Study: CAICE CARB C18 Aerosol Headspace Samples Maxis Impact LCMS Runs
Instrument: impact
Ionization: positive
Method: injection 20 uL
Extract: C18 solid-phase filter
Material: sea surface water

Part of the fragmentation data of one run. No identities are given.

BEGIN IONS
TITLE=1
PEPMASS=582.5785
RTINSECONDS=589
104.995 5
269.006 4
280.265 4
281.302 36
282.281 100
283.283 31
284.284 8
284.289 5
299.308 75
300.310 17
537.540 18
538.541 13
END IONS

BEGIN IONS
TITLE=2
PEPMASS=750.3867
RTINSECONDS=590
186.990 9
231.185 4
245.165 7
253.974 5
323.159 5
341.338 5
349.904 4
364.816 4
392.817 6
405.094 7
419.887 5
429.217 5
446.724 4
448.807 4
498.872 7
642.905 5
650.531 5
686.460 5
693.358 4
693.477 5
709.383 100
710.386 74
710.532 5
711.381 40
712.383 16
713.364 5
713.398 10
714.236 5
END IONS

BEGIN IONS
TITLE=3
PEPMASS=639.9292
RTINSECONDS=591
102.064 13
111.068 14
132.069 13
133.084 22
144.082 31
155.103 14
166.091 17
206.018 14
210.116 15
221.144 24
233.184 14
282.280 32
310.313 100
310.359 15
311.309 17
327.337 20
336.265 14
359.381 14
399.290 14
420.864 14
482.236 14
513.255 29
542.110 14
559.581 15
560.523 17
569.321 21
593.602 24
594.610 18
END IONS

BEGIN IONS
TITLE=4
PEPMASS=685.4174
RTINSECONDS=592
119.947 40
169.204 49
178.118 51
227.126 42
228.209 45
230.990 38
255.235 38
265.160 41
341.018 44
355.208 46
357.148 46
405.204 45
412.837 42
439.172 45
439.209 38
441.198 44
449.340 43
485.328 38
497.269 100
553.325 93
584.873 44
598.429 42
604.992 42
616.580 41
620.403 40
665.465 45
671.015 50
683.462 40
END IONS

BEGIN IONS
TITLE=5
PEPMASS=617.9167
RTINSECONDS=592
131.070 13
133.085 41
166.085 12
171.131 12
177.112 14
188.103 17
199.135 12
213.227 12
227.201 12
232.128 26
261.089 12
289.169 16
326.771 12
366.811 12
371.155 22
375.187 14
377.242 15
393.995 11
399.298 11
413.978 12
488.320 14
540.015 16
610.384 14
613.321 19
614.602 12
615.443 16
615.577 100
615.700 13
END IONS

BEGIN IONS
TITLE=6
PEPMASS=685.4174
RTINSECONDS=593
125.095 30
133.084 39
147.112 32
168.109 36
175.101 35
184.186 35
184.972 32
187.006 31
278.148 30
284.810 35
287.174 40
381.139 30
430.155 37
497.275 42
515.434 30
519.257 51
520.284 32
521.797 30
554.355 34
554.402 40
589.104 35
605.427 36
608.388 37
609.394 100
647.365 64
667.774 34
671.134 32
683.434 37
END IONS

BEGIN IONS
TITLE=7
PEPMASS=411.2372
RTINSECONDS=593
104.991 13
109.092 9
141.963 10
151.117 10
163.040 9
167.015 8
171.941 9
181.101 7
184.885 22
209.826 6
217.188 10
219.958 7
242.850 9
247.139 8
261.079 9
261.115 9
273.142 7
278.187 8
285.855 7
296.198 6
304.201 8
307.889 8
325.984 6
329.245 100
330.241 27
331.251 15
365.274 6
369.130 21
END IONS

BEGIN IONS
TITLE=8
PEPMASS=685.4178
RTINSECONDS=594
186.129 8
213.149 6
233.175 7
244.169 7
254.242 7
304.226 6
312.315 6
325.084 6
356.154 6
438.040 7
439.164 8
440.206 8
492.963 6
493.259 8
497.268 14
497.301 7
514.934 6
515.444 6
519.261 100
520.264 31
521.270 14
522.793 6
552.344 13
553.327 15
598.928 6
601.258 6
622.818 7
683.271 6
END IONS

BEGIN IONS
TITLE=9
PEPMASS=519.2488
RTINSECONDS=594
129.986 13
151.969 10
186.995 11
251.048 29
252.055 17
267.275 10
270.002 11
307.109 44
308.104 18
325.130 13
331.921 9
347.215 11
363.175 100
364.185 41
366.180 10
371.166 11
374.915 12
415.270 11
419.239 45
420.239 31
437.249 11
475.302 19
476.304 10
480.983 11
503.233 10
512.243 11
512.941 9
517.368 17
END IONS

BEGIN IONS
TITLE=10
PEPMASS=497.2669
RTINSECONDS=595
119.060 17
123.946 17
147.088 21
184.780 23
184.883 18
187.000 25
209.167 16
225.030 21
226.839 19
229.123 20
278.938 17
283.266 21
308.113 19
320.166 19
345.217 21
357.134 23
359.151 18
364.181 17
385.154 21
386.154 22
415.290 19
441.217 100
442.220 27
442.308 23
443.229 26
444.221 17
483.027 18
495.556 16
END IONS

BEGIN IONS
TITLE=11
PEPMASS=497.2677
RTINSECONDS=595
114.090 14
162.911 12
184.887 12
184.977 16
185.893 29
187.001 24
199.081 15
235.054 13
251.051 14
254.058 13
258.886 16
283.268 12
296.995 12
305.253 13
308.120 12
334.160 13
357.129 13
386.187 15
405.989 14
413.335 12
422.126 14
427.195 14
441.216 100
442.223 52
443.203 16
494.270 11
494.552 14
495.128 11
END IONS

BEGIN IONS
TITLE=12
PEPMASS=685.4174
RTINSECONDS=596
519.262 100
520.263 47
521.271 7
553.327 5
683.275 7
END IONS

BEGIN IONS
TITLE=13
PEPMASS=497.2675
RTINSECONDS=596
133.081 8
177.116 10
184.888 21
187.015 9
199.171 10
227.222 11
229.082 9
252.037 12
277.790 9
283.272 9
307.153 10
308.112 10
309.116 14
310.722 12
335.142 13
357.152 9
363.161 9
365.180 15
385.166 10
404.157 11
441.217 100
441.325 10
442.223 44
459.245 9
460.064 11
480.273 10
495.350 14
495.416 9
END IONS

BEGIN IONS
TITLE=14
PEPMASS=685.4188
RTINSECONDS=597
519.264 100
520.264 34
521.268 8
682.417 4
683.275 5
END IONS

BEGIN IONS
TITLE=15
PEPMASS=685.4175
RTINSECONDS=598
360.026 4
371.170 6
381.163 5
519.265 100
520.266 33
521.276 12
601.264 6
602.294 4
683.269 5
END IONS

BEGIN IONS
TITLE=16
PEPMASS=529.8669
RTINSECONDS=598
100.109 38
119.060 38
122.056 43
133.090 35
134.093 45
144.077 74
146.099 50
163.157 39
166.094 54
175.101 46
177.117 100
184.895 49
188.101 42
199.095 45
221.146 40
227.225 50
265.160 37
284.822 59
377.221 40
469.371 38
481.249 38
483.320 38
499.373 45
525.300 55
526.296 40
527.396 63
END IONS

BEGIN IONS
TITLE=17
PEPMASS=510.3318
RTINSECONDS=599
102.088 38
104.993 40
107.085 50
133.084 70
133.104 38
135.092 44
145.827 47
162.919 39
166.089 100
175.098 41
186.999 91
253.261 47
254.249 97
255.273 38
256.260 39
257.241 39
268.975 45
269.009 44
281.291 43
300.319 65
371.174 77
377.217 46
405.234 40
427.339 41
429.306 63
437.241 41
481.257 60
508.322 41
END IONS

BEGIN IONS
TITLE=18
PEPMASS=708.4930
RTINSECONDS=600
268.998 5
320.099 5
383.144 5
413.270 5
439.202 28
440.208 7
440.720 4
495.266 69
495.330 8
496.275 35
497.277 13
520.269 4
551.328 74
551.428 7
552.335 43
553.330 10
607.392 73
608.398 56
609.401 26
610.410 7
663.453 100
664.454 40
665.465 10
END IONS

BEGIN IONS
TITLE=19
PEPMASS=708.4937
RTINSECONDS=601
383.139 4
439.205 19
440.210 6
495.267 100
496.269 41
497.271 6
519.261 5
551.331 99
552.332 36
553.333 16
607.390 80
608.397 50
609.406 13
663.454 71
664.461 40
665.461 8
END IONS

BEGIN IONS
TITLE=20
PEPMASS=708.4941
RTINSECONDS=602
133.093 4
291.894 4
307.103 6
320.097 5
383.143 7
439.205 24
440.207 5
495.265 88
496.271 33
497.266 13
498.280 8
519.262 4
551.329 100
552.331 50
553.327 11
607.391 100
608.394 31
609.399 8
663.452 85
664.456 43
665.463 8
666.462 6
END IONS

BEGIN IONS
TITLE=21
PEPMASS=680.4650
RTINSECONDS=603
223.009 8
255.258 8
266.895 7
269.000 14
270.008 8
291.235 7
341.036 8
383.139 8
439.203 39
440.210 15
495.269 75
495.354 12
496.263 26
497.265 16
519.260 28
520.262 15
521.260 10
551.331 92
552.338 25
553.329 18
570.250 8
607.394 100
608.397 40
609.393 8
663.458 67
664.452 46
665.463 10
678.483 11
END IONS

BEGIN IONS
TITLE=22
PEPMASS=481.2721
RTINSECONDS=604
104.990 76
143.975 69
165.012 67
169.137 91
184.980 64
197.025 78
198.182 91
227.207 67
227.276 84
233.226 73
236.047 95
266.882 64
279.802 65
291.127 95
301.205 67
316.235 69
317.074 80
317.134 76
319.216 62
326.897 100
343.221 75
347.179 100
371.224 84
424.344 67
443.287 71
444.297 71
478.307 75
479.054 71
END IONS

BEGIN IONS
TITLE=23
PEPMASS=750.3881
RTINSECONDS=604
104.992 11
175.140 14
206.144 17
227.197 13
228.212 15
291.155 21
291.983 11
292.163 14
297.318 13
301.218 15
347.923 12
380.984 13
427.306 12
524.855 11
588.555 13
589.471 13
671.965 13
685.406 14
693.353 16
693.402 13
706.740 12
708.459 15
709.380 80
709.513 12
710.398 61
711.383 100
712.376 21
720.514 14
END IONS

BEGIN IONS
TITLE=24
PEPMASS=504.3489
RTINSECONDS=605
64.032 5
113.992 6
121.065 5
159.023 5
177.113 5
184.008 5
184.889 7
202.916 6
235.055 42
236.998 7
247.196 6
282.891 6
291.119 58
292.117 12
318.993 5
343.052 5
347.179 100
348.182 14
357.136 5
403.238 19
404.241 15
404.288 8
405.261 5
423.222 7
445.035 6
459.312 19
501.380 9
502.315 5
END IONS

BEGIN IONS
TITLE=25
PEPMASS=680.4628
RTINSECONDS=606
128.116 7
186.995 7
269.006 12
341.011 11
346.789 11
355.069 11
373.653 9
439.204 29
440.204 17
495.267 100
496.276 40
497.264 9
497.294 8
519.261 31
520.269 21
551.331 83
552.335 35
553.336 20
554.360 9
607.390 77
608.390 35
609.397 10
610.412 11
663.456 98
664.455 46
664.560 8
665.464 11
677.425 7
END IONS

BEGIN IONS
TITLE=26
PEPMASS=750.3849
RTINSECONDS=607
184.886 6
187.004 6
227.207 9
233.172 8
251.977 8
268.999 7
324.808 9
367.803 8
400.269 6
401.212 7
495.888 7
548.295 6
583.409 6
607.260 6
656.538 7
665.019 7
671.414 6
685.425 12
690.776 9
709.200 9
709.378 100
709.465 9
710.381 55
711.378 55
712.375 21
714.304 7
737.491 8
748.546 7
END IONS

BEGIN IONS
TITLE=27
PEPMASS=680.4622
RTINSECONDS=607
221.101 8
268.998 12
286.931 7
341.017 10
355.068 17
359.032 10
383.145 8
384.142 9
419.232 7
429.085 10
438.335 7
439.205 29
440.208 12
495.266 100
496.270 23
497.282 10
519.260 28
520.273 10
551.327 94
552.331 35
553.318 12
553.350 9
607.387 92
608.392 18
663.450 58
663.559 7
664.453 48
665.457 14
END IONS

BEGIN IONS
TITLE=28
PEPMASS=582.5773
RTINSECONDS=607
129.984 5
141.158 5
184.890 6
190.937 7
216.834 5
236.992 5
254.248 5
255.169 6
278.947 6
281.293 33
282.280 100
283.282 27
299.306 52
300.310 8
309.317 5
315.164 5
324.306 5
367.192 6
385.195 6
413.266 5
454.179 6
497.862 5
498.279 5
503.451 5
519.244 8
519.540 7
537.538 21
538.530 26
END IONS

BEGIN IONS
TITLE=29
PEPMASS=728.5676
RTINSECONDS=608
133.086 23
134.090 6
177.112 8
271.151 5
385.375 5
685.435 100
686.439 31
687.441 21
688.443 4
711.563 5
712.569 7
END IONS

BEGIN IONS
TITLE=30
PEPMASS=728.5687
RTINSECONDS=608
111.114 6
117.093 5
127.154 5
133.085 5
134.099 5
177.116 8
179.120 4
202.941 5
227.198 5
253.304 5
429.268 6
442.386 4
447.453 4
459.275 7
569.316 6
685.432 100
686.440 69
687.451 15
END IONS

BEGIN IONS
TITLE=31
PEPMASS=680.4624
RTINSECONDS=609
131.079 9
133.083 9
186.992 13
269.000 26
281.044 14
327.075 9
383.139 12
384.155 9
429.091 10
439.203 43
440.200 11
495.263 100
496.271 34
497.273 14
519.260 38
519.314 9
521.279 12
551.324 85
552.334 53
553.322 24
607.391 81
607.451 12
608.398 43
609.392 13
663.454 75
664.451 18
665.449 13
667.546 9
END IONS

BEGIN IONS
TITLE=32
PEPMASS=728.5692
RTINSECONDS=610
133.085 10
177.112 7
219.124 5
267.903 5
269.951 4
322.926 5
332.875 7
333.208 4
341.337 5
395.900 4
459.080 5
565.410 5
625.362 4
661.480 4
685.437 100
685.550 5
685.609 5
686.438 56
686.553 7
687.445 16
688.455 4
726.671 4
728.579 4
END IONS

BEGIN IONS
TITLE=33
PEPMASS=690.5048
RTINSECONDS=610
97.101 31
129.987 26
147.067 43
177.117 28
178.113 41
199.135 27
209.029 37
215.142 26
224.086 25
249.895 38
283.045 29
283.269 27
299.062 26
301.002 28
318.975 33
320.084 26
366.008 27
371.164 28
378.961 35
389.167 31
439.239 26
468.910 29
471.925 33
552.349 28
577.406 28
686.439 31
687.450 100
688.438 74
END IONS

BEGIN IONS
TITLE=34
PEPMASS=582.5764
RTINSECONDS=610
144.065 7
150.063 8
166.902 9
177.113 7
184.893 7
186.993 8
255.240 9
269.009 9
280.271 13
281.295 29
282.282 100
283.285 24
284.280 13
297.267 8
299.310 31
300.244 10
300.314 21
315.115 7
340.156 8
393.155 7
411.220 7
419.373 8
445.341 11
474.867 8
481.219 8
503.251 8
537.537 21
538.537 22
END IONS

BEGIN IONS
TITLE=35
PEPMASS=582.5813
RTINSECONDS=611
119.058 7
121.994 9
129.987 6
173.159 6
184.889 7
253.264 7
269.008 6
271.279 7
277.903 7
281.295 36
282.283 100
283.282 20
284.298 6
295.323 6
296.279 6
299.306 59
300.307 16
310.310 6
313.254 6
319.284 6
330.828 7
339.042 8
362.994 6
420.355 6
529.407 8
537.530 10
538.534 18
543.028 7
END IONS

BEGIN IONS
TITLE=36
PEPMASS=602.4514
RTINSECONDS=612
133.086 6
184.896 8
185.186 8
193.092 6
197.128 7
202.896 6
232.195 7
235.177 7
235.217 6
278.974 6
321.134 6
342.831 7
356.901 7
357.187 8
403.250 6
437.316 8
465.210 6
499.502 6
517.134 7
517.378 15
519.264 100
520.262 37
521.283 10
598.914 8
599.410 6
599.508 9
599.542 8
600.209 7
END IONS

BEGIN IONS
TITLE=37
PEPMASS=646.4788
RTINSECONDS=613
93.070 63
129.981 77
132.994 84
153.091 77
164.922 77
176.147 94
184.891 68
186.993 66
257.241 63
266.898 81
279.789 90
307.195 68
343.137 69
359.136 77
360.094 71
391.355 71
435.891 68
463.333 73
516.501 65
520.254 66
575.396 73
579.434 100
580.468 61
585.389 74
588.477 61
608.593 63
643.494 79
644.508 61
END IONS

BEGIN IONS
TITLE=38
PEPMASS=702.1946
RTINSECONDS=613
149.045 22
207.033 15
223.065 52
224.069 15
225.045 21
267.001 27
268.994 11
281.052 43
282.052 12
285.011 32
286.009 12
297.081 21
299.062 50
341.019 31
342.018 11
343.026 13
355.072 100
356.074 28
357.072 20
358.065 11
359.029 22
361.028 12
371.105 43
372.105 12
429.088 34
430.093 13
431.089 19
445.116 12
END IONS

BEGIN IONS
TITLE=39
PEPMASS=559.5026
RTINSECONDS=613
557.439 100
END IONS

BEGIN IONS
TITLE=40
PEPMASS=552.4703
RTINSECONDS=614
104.994 24
133.087 65
135.096 29
137.008 23
151.092 23
177.112 46
219.089 24
223.061 24
239.153 31
240.159 25
255.231 24
266.899 25
282.282 41
286.918 29
295.217 25
297.082 26
341.352 36
349.022 28
358.873 27
359.027 30
386.395 25
387.181 24
451.857 25
470.367 24
478.853 33
480.949 26
535.467 33
550.627 100
END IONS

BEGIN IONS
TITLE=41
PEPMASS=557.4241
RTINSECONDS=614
91.053 80
129.986 68
133.093 68
163.073 70
177.118 83
184.891 100
206.958 93
223.071 85
225.039 70
226.213 95
228.997 68
250.002 88
282.272 80
297.276 77
301.267 75
309.261 75
311.135 92
323.175 72
329.115 72
334.873 68
355.077 75
391.223 75
421.386 78
478.868 80
509.501 72
553.868 92
555.343 78
555.458 70
END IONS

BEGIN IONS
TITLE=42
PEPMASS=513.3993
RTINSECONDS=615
86.880 38
104.994 43
117.094 42
133.077 43
141.066 45
177.109 64
184.888 49
186.994 100
224.881 37
246.955 38
266.888 41
267.903 48
269.000 96
281.851 38
285.821 47
301.280 51
307.893 44
320.094 38
331.207 44
349.311 38
367.192 38
409.225 41
429.359 44
493.303 48
500.933 58
504.576 49
507.027 40
511.564 51
END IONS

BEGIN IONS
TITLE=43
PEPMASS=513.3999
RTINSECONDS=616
97.046 49
104.989 84
119.058 44
151.976 46
161.015 45
175.032 50
183.892 52
184.892 73
185.890 45
186.999 79
244.850 47
254.242 44
265.195 44
266.895 59
269.005 77
270.007 44
283.285 52
291.894 50
346.805 78
352.810 50
430.308 52
432.985 49
446.411 45
460.346 55
476.984 45
487.710 53
510.350 45
511.394 100
END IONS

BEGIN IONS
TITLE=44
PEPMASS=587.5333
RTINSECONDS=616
127.157 100
131.070 59
133.087 95
168.992 61
181.958 73
185.148 77
187.036 56
207.133 76
211.998 80
225.962 79
282.286 73
283.291 67
286.888 71
307.823 65
310.301 71
325.823 56
327.343 58
336.925 67
343.228 61
363.820 73
387.787 73
401.252 73
406.747 64
406.787 61
459.331 74
516.284 76
519.244 80
527.313 82
END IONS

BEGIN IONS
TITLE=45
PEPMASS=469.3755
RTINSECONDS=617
104.996 34
107.963 26
121.004 29
129.987 31
170.106 32
182.149 26
184.895 89
188.920 39
210.025 49
219.060 34
225.807 27
275.053 42
279.899 46
280.994 39
294.879 31
302.225 29
305.212 35
305.994 34
328.240 32
385.181 100
385.270 24
386.186 79
387.197 26
435.194 40
438.498 38
452.297 33
467.352 68
467.547 31
END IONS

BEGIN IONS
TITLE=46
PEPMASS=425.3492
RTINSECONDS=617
169.158 66
174.880 75
182.901 85
184.887 72
185.904 54
186.998 58
198.168 60
233.078 72
237.164 82
259.126 69
265.021 58
270.311 60
283.276 43
286.733 43
287.003 57
303.204 60
321.259 54
329.073 66
336.290 46
343.233 40
347.056 63
351.128 51
379.426 46
384.170 38
421.959 38
422.433 54
423.205 100
423.357 57
END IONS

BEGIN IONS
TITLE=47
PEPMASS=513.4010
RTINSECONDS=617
104.993 57
108.075 35
109.107 37
129.984 33
150.136 36
171.158 26
184.888 90
185.888 32
187.000 84
197.986 42
256.225 27
266.893 70
269.007 100
269.034 32
283.256 28
298.187 26
322.883 28
324.178 26
346.793 26
369.089 26
372.209 37
374.908 35
467.473 29
495.324 31
497.278 35
510.845 31
511.300 32
511.434 28
END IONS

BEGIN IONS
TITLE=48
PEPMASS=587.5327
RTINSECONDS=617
130.988 57
133.098 63
162.997 43
175.035 64
186.999 45
199.037 43
199.169 61
268.988 49
281.294 46
283.266 42
284.291 45
293.157 50
300.899 58
313.293 45
323.988 49
339.166 48
343.225 46
355.925 45
363.347 42
425.359 100
485.311 46
485.868 43
519.261 61
526.410 48
541.430 98
543.528 47
572.428 41
585.529 100
END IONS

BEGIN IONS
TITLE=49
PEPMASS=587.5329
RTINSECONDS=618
123.075 64
135.103 89
163.109 76
167.975 61
186.911 68
209.138 67
247.231 73
250.005 70
283.286 62
290.267 58
291.892 59
307.806 64
315.190 100
318.926 76
357.146 61
393.349 58
406.913 58
425.387 73
426.345 68
451.232 64
451.350 74
507.453 64
519.258 59
526.054 64
540.912 70
546.988 88
547.904 61
585.431 77
END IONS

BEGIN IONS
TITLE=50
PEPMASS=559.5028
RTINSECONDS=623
134.088 15
177.008 16
177.138 21
184.972 16
187.000 14
236.982 14
263.911 17
286.345 16
291.897 28
293.258 15
371.162 18
395.152 21
395.244 17
423.262 16
451.010 15
475.052 15
484.171 15
488.667 16
501.351 16
519.265 17
547.060 14
552.039 16
556.013 15
556.388 15
556.456 14
557.139 14
557.436 100
557.511 24
END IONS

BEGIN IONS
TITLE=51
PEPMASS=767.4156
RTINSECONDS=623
102.129 23
129.986 13
204.934 11
252.991 13
273.191 17
307.798 9
329.155 11
331.229 10
348.888 14
402.802 10
442.972 10
511.415 12
519.258 18
531.246 11
566.675 11
571.765 10
581.171 13
603.115 12
611.436 9
667.645 10
680.438 10
683.357 9
685.436 100
685.558 10
686.435 51
687.429 21
724.329 13
764.430 13
END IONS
